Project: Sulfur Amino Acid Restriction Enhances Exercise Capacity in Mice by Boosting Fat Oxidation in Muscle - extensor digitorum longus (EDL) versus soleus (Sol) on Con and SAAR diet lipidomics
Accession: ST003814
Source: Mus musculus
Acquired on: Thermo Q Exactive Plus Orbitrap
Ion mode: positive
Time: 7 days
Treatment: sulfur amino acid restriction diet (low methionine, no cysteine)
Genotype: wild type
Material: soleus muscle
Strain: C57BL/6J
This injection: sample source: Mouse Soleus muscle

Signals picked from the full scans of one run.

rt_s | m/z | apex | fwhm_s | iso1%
473 | 399.250 | 3.2e7 | 8 | 19
473 | 472.341 | 8.7e6 | 8 | 26
473 | 448.341 | 5.7e6 | 10 | 28
473 | 486.355 | 5.2e6 | 10 | 22
476 | 361.221 | 1.3e7 | 8 | 18
476 | 383.203 | 8.1e6 | 8 | 17
476 | 259.154 | 3.3e6 | 10 | 15
477 | 335.125 | 1.2e7 | 10 | 21
477 | 313.143 | 5.5e6 | 8 | 22
477 | 412.247 | 3.1e6 | 10 | 30
478 | 279.231 | 4.7e6 | 20 | 19
478 | 639.365 | 3.5e6 | 7 | 37
480 | 287.236 | 6.9e7 | 8 | 21
480 | 269.226 | 8.8e6 | 10 | 20
480 | 631.469 | 4.4e6 | 7 | 45
481 | 305.247 | 1.2e8 | 10 | 22
481 | 327.229 | 1.3e7 | 11 | 22
481 | 614.483 | 7.9e6 | 11 | 34
481 | 544.339 | 4.7e6 | 14 | 30
483 | 400.341 | 1.4e8 | 11 | 25
483 | 568.339 | 2.2e7 | 10 | 30
483 | 397.331 | 4.3e6 | 11 | 20
484 | 319.226 | 1.6e7 | 11 | -
488 | 463.356 | 5.5e7 | 8 | 27
488 | 520.339 | 1.9e7 | 17 | 28
488 | 485.338 | 4.3e6 | 8 | 29
489 | 526.292 | 8.2e6 | 10 | 32
489 | 672.525 | 3.5e6 | 11 | 40
492 | 350.305 | 5.0e6 | 18 | 21
492 | 299.200 | 4.5e6 | 21 | 21
492 | 556.441 | 3.3e6 | 10 | 27
494 | 426.357 | 1.3e8 | 11 | 27
494 | 287.236 | 8.8e7 | 14 | 21
494 | 510.275 | 1.2e7 | 10 | 35
494 | 269.226 | 9.6e6 | 13 | 21
494 | 404.351 | 6.9e6 | 17 | 25
494 | 392.351 | 4.5e6 | 15 | 23
494 | 378.336 | 3.7e6 | 14 | 24
498 | 329.210 | 4.6e6 | 15 | 22
498 | 512.415 | 3.5e6 | 10 | 28
499 | 403.232 | 7.1e7 | 10 | 22
499 | 329.159 | 2.0e7 | 10 | 17
499 | 425.214 | 1.4e7 | 10 | 21
499 | 361.221 | 1.1e7 | 10 | 20
499 | 502.336 | 8.3e6 | 8 | 29
499 | 448.290 | 6.6e6 | 10 | 23
499 | 490.337 | 4.8e6 | 10 | 23
499 | 476.321 | 4.6e6 | 8 | 31
499 | 273.096 | 4.1e6 | 10 | 12
499 | 729.454 | 4.1e6 | 8 | 40
499 | 827.439 | 3.9e6 | 7 | 37
499 | 309.278 | 3.6e6 | 13 | 23
499 | 259.153 | 3.3e6 | 10 | 13
502 | 496.339 | 1.8e8 | 10 | 27
502 | 518.321 | 1.5e7 | 10 | 26
502 | 379.320 | 3.3e6 | 15 | 23
503 | 468.389 | 4.0e6 | 10 | 26
505 | 311.294 | 3.5e7 | 10 | 21
505 | 267.210 | 3.3e6 | 20 | 23
506 | 331.190 | 3.3e6 | 8 | 22
509 | 452.373 | 5.9e6 | 10 | 29
510 | 454.292 | 4.3e6 | 10 | 21
510 | 424.362 | 3.8e6 | 8 | 17
512 | 381.335 | 1.2e7 | 11 | 26
513 | 522.355 | 1.8e7 | 11 | 30
513 | 255.210 | 9.2e6 | 8 | 19
513 | 323.198 | 3.3e6 | 14 | 19
515 | 341.304 | 5.9e6 | 34 | 24
517 | 301.216 | 2.3e7 | 15 | 21
519 | 289.252 | 1.4e7 | 18 | 21
519 | 283.205 | 3.2e6 | 15 | 21
520 | 307.262 | 1.7e7 | 21 | 22
522 | 293.247 | 3.2e6 | 25 | 21
527 | 428.373 | 4.1e7 | 10 | 28
527 | 321.240 | 4.9e6 | 35 | 15
527 | 281.190 | 4.6e6 | 8 | 22
531 | 287.236 | 5.4e7 | 10 | 22
531 | 327.229 | 9.7e6 | 10 | 20
531 | 269.226 | 8.8e6 | 10 | 21
533 | 351.206 | 6.0e6 | 10 | 24
534 | 281.247 | 3.3e6 | 21 | 17
534 | 506.280 | 3.3e6 | 10 | 35
537 | 273.221 | 6.1e6 | 16 | 19
539 | 454.389 | 8.8e6 | 10 | 29
539 | 339.325 | 3.4e6 | 13 | 23
548 | 303.231 | 1.7e7 | 17 | 21
548 | 257.226 | 4.0e6 | 13 | 20
551 | 546.352 | 9.2e6 | 10 | 29
551 | 351.325 | 5.1e6 | 11 | 23
553 | 524.371 | 1.0e8 | 10 | 29
557 | 353.341 | 4.0e7 | 8 | 26
557 | 375.323 | 3.6e6 | 8 | 21
558 | 269.099 | 5.4e6 | 10 | 19
561 | 482.324 | 8.7e6 | 8 | 24
561 | 717.613 | 4.5e6 | 11 | 49
564 | 423.383 | 6.8e6 | 14 | 29
570 | 285.221 | 1.7e7 | 13 | 21
571 | 304.227 | 1.1e7 | 10 | 22
571 | 287.200 | 3.4e6 | 10 | 21
572 | 309.182 | 1.2e7 | 10 | 21
572 | 256.263 | 4.8e6 | 10 | 16
574 | 313.216 | 1.9e7 | 10 | 23
574 | 335.198 | 4.3e6 | 8 | 24
577 | 305.247 | 1.0e7 | 19 | 21
579 | 353.341 | 3.7e6 | 10 | 23
581 | 287.237 | 1.4e7 | 19 | 21
582 | 255.210 | 3.6e6 | 17 | 20
585 | 321.240 | 3.1e6 | 10 | 19
586 | 313.273 | 3.4e6 | 11 | 20
588 | 259.242 | 6.1e6 | 10 | 20
589 | 282.279 | 3.9e6 | 10 | 20
590 | 273.221 | 5.8e6 | 15 | 22
592 | 320.258 | 4.2e6 | 17 | 21
596 | 271.205 | 4.1e6 | 11 | 19
599 | 325.213 | 5.1e6 | 14 | 23
599 | 739.702 | 4.2e6 | 8 | 52
600 | 681.650 | 9.1e7 | 11 | 47
600 | 704.630 | 8.2e6 | 15 | 21
600 | 768.754 | 5.0e6 | 8 | 51
600 | 780.754 | 3.6e6 | 10 | 52
603 | 326.304 | 4.7e6 | 10 | 21
604 | 788.722 | 1.3e7 | 17 | 55
604 | 759.670 | 8.5e6 | 15 | 51
604 | 774.707 | 6.1e6 | 15 | 50
606 | 701.618 | 2.8e8 | 12 | 48
606 | 723.599 | 4.9e7 | 12 | 49
606 | 800.722 | 1.7e7 | 14 | 53
606 | 746.675 | 9.8e6 | 17 | 48
606 | 683.608 | 3.2e6 | 12 | 42
608 | 265.252 | 6.6e6 | 13 | 20
610 | 404.294 | 3.9e6 | 10 | 27
611 | 393.372 | 3.7e6 | 11 | 30
617 | 395.387 | 2.7e7 | 10 | 28
617 | 459.265 | 5.3e6 | 10 | 27
618 | 412.414 | 4.7e6 | 10 | 28
620 | 275.236 | 3.6e6 | 24 | 20
622 | 365.221 | 1.0e7 | 8 | 23
622 | 465.430 | 3.6e6 | 14 | 35
635 | 284.294 | 5.1e6 | 10 | 18
635 | 425.289 | 3.5e6 | 8 | 21
638 | 774.514 | 3.3e6 | 10 | 49
641 | 729.649 | 5.6e6 | 10 | 49
649 | 341.304 | 6.2e6 | 10 | 22
649 | 359.315 | 5.7e6 | 8 | 22
650 | 310.310 | 5.0e6 | 11 | 22
652 | 381.297 | 1.3e7 | 8 | 19
652 | 332.292 | 5.3e6 | 7 | 21
653 | 474.313 | 1.1e7 | 10 | 34
653 | 496.295 | 5.2e6 | 7 | 29
655 | 723.600 | 3.5e7 | 8 | 48
655 | 401.341 | 7.2e6 | 8 | 26
655 | 271.241 | 4.3e6 | 10 | 21
655 | 423.323 | 3.8e6 | 8 | 26
656 | 344.115 | 1.9e7 | 10 | 19
656 | 366.097 | 9.5e6 | 7 | 18
659 | 838.558 | 6.7e6 | 14 | 47
669 | 529.344 | 6.8e6 | 8 | 36
670 | 354.336 | 9.4e6 | 10 | 23
676 | 338.341 | 1.3e7 | 8 | 23
676 | 435.419 | 3.4e6 | 11 | 34
681 | 360.325 | 3.3e7 | 10 | 26
681 | 447.430 | 3.5e6 | 10 | 32
683 | 437.434 | 1.6e7 | 10 | 31
683 | 454.461 | 7.0e6 | 10 | 32
690 | 391.284 | 9.4e7 | 11 | 26
690 | 413.265 | 1.2e7 | 11 | 26
690 | 490.388 | 1.1e7 | 11 | 33
690 | 478.388 | 8.8e6 | 11 | 32
690 | 803.542 | 7.7e6 | 8 | 54
690 | 279.158 | 5.7e6 | 11 | 18
690 | 436.341 | 5.6e6 | 11 | 28
690 | 464.373 | 4.7e6 | 13 | 31
690 | 798.587 | 3.6e6 | 8 | 51
694 | 371.315 | 9.4e6 | 8 | 24
697 | 379.237 | 6.4e6 | 10 | 25
701 | 338.186 | 6.7e6 | 10 | 21
712 | 390.278 | 3.9e6 | 10 | -
714 | 338.341 | 1.2e8 | 10 | 25
714 | 675.675 | 1.6e7 | 8 | 48
714 | 439.251 | 5.8e6 | 11 | 19
714 | 321.314 | 3.6e6 | 10 | 21
721 | 331.157 | 3.9e6 | 10 | 13
721 | 697.657 | 3.5e6 | 13 | 47
722 | 360.323 | 8.0e7 | 10 | 24
722 | 866.590 | 7.1e6 | 10 | 50
722 | 553.262 | 3.2e6 | 8 | 34
723 | 723.600 | 4.3e7 | 10 | 50
723 | 413.265 | 9.0e6 | 10 | 28
723 | 888.571 | 4.4e6 | 8 | 57
723 | 848.579 | 3.1e6 | 11 | 51
733 | 637.624 | 4.2e6 | 11 | 45
739 | 678.506 | 4.2e6 | 11 | 39
740 | 657.592 | 2.6e7 | 10 | 47
740 | 679.574 | 6.1e6 | 8 | 46
740 | 537.878 | 6.1e6 | 21 | 19
740 | 419.315 | 3.6e6 | 27 | 28
741 | 366.372 | 1.7e7 | 8 | 25
741 | 597.936 | 4.0e6 | 25 | 19
741 | 441.372 | 3.1e6 | 55 | 31
747 | 388.356 | 5.2e7 | 10 | 29
